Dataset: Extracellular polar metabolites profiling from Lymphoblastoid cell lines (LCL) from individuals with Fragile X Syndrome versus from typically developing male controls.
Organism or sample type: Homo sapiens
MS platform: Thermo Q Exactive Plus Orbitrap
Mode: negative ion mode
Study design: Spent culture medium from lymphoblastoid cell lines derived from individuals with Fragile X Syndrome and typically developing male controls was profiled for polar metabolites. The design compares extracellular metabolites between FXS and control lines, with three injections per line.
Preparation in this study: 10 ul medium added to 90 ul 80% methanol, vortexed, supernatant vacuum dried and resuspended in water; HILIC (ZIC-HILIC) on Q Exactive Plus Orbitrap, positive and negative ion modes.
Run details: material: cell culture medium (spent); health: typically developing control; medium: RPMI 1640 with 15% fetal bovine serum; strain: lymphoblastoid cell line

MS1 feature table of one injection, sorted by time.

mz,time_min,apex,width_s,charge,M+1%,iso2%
276.861,9.60,9.7e4,11,-,-,-
92.927,9.60,7.4e4,6,-,-,-
110.999,9.60,6.5e4,52,-,-,-
126.019,9.60,6.2e4,13,-,-,-
175.984,9.60,5.4e4,26,-,-,-
131.070,9.60,5.0e4,32,-,-,-
92.994,9.60,5.0e4,10,-,-,-
308.058,9.60,4.9e4,17,-,-,-
118.950,9.62,2.1e5,20,-,-,-
71.012,9.62,1.8e5,9,-,-,-
610.800,9.62,1.0e5,16,-,-,-
135.944,9.62,9.2e4,20,-,-,-
307.151,9.62,8.0e4,13,1,12,-
158.126,9.62,7.5e4,48,-,-,-
94.037,9.62,6.6e4,54,-,-,-
226.002,9.62,6.1e4,10,-,-,-
334.880,9.63,3.6e5,26,-,-,-
488.878,9.63,1.0e5,16,-,-,-
136.948,9.65,3.3e5,20,-,-,-
178.939,9.65,3.0e5,14,-,-,-
131.045,9.65,2.1e5,27,-,-,-
198.917,9.65,1.8e5,36,-,-,-
436.828,9.65,1.4e5,18,-,-,-
210.078,9.65,1.1e5,10,-,-,-
216.916,9.65,1.0e5,17,-,-,-
134.071,9.65,8.7e4,7,-,-,-
170.046,9.65,7.6e4,16,-,-,-
243.100,9.65,7.3e4,4,-,-,-
586.855,9.65,7.3e4,12,-,-,-
185.046,9.65,7.1e4,6,-,-,-
255.100,9.65,6.5e4,7,-,-,-
115.029,9.65,6.4e4,10,-,-,-
446.821,9.65,6.0e4,26,-,-,-
267.100,9.65,5.9e4,4,-,-,-
272.078,9.65,5.3e4,23,-,-,-
118.003,9.65,5.2e4,6,-,-,-
250.866,9.65,5.1e4,7,-,-,-
230.068,9.65,4.9e4,6,-,-,-
316.869,9.65,9.0e4,13,-,-,-
88.039,9.67,3.8e5,61,-,-,-
